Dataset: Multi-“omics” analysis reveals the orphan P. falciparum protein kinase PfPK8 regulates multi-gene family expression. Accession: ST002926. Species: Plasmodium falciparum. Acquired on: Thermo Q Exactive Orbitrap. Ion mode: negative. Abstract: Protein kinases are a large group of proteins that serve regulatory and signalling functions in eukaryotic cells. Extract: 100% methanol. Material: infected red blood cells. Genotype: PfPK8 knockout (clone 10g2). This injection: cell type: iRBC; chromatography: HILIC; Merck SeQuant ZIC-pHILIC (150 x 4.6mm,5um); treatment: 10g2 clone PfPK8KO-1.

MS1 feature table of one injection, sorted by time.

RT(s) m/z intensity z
866 372.103 6.1e4 -
867 147.043 5.0e5 -
867 357.134 2.4e5 -
867 219.176 1.0e5 -
867 245.971 8.7e4 -
867 129.092 8.6e4 -
867 114.990 7.1e4 -
867 96.960 7.0e4 -
869 441.041 1.0e5 -
869 592.066 9.4e4 -
869 244.023 9.2e4 -
869 328.126 7.3e4 -
869 500.088 6.4e4 -
869 504.197 6.3e4 -
869 316.085 3.2e5 1
869 570.084 3.1e5 1
869 217.083 2.9e5 -
869 337.064 2.2e5 -
869 129.019 1.0e5 -
869 554.179 7.0e4 -
869 679.504 6.0e4 -
869 247.104 5.8e4 -
870 571.237 2.1e5 -
870 416.130 1.8e5 -
870 128.045 1.4e5 -
870 375.116 9.8e4 -
870 247.121 9.3e4 -
870 260.089 9.0e4 -
870 484.115 8.8e4 -
870 332.058 7.2e4 -
871 825.554 2.7e5 -
871 288.084 2.0e5 -
871 301.966 1.7e5 -
871 184.002 1.2e5 -
871 300.049 9.5e4 -
871 202.036 9.3e4 -
871 353.037 7.8e4 -
871 134.865 7.0e4 -
871 325.184 6.2e4 -
871 474.184 5.4e4 -
871 266.005 5.3e4 -
872 121.030 2.9e5 -
872 424.033 1.2e5 -
872 495.194 1.1e5 -
872 457.170 7.9e4 -
872 189.052 7.1e4 -
872 169.098 6.8e4 -
872 176.936 6.2e4 -
872 498.148 5.7e4 -
872 103.004 5.6e4 -
872 185.093 5.6e4 -
872 462.122 5.0e4 -
872 214.145 4.9e4 -
873 269.076 1.3e5 -
873 171.041 9.5e4 -
873 228.051 7.4e4 -
873 597.388 6.7e4 -
873 103.999 6.3e4 -
873 438.111 6.2e4 -
873 112.972 5.2e4 -
873 186.026 5.1e4 -
874 558.065 1.4e5 -
874 453.103 1.3e5 -
874 308.098 1.2e5 -
874 429.058 8.3e4 -
874 489.304 6.5e4 -
874 251.079 6.3e4 -
874 128.045 6.3e4 -
874 632.174 6.0e4 -
874 324.168 5.9e4 -
874 357.103 5.5e4 -
874 253.217 5.1e4 -
875 130.062 1.8e5 -
875 348.092 1.5e5 -
875 279.083 9.5e4 -
875 115.040 9.4e4 -
875 91.022 7.3e4 -
875 543.279 6.4e4 -
875 237.091 6.0e4 -
875 334.034 5.0e4 -
876 318.060 3.5e5 -
876 94.980 3.3e5 -
876 340.042 1.2e5 -
876 323.098 9.0e4 -
876 645.402 6.7e4 -
876 430.160 6.1e4 -
876 323.048 5.7e4 1
877 810.535 3.7e5 1
877 215.033 2.8e5 -
877 419.108 1.5e5 -
877 267.072 1.3e5 -
877 230.086 1.2e5 -
877 317.039 9.3e4 -
877 217.030 9.0e4 -
877 304.060 7.6e4 -
877 486.114 6.2e4 -
877 116.929 5.2e4 -
878 359.119 1.2e5 -
878 272.054 1.2e5 -
878 334.126 1.1e5 -
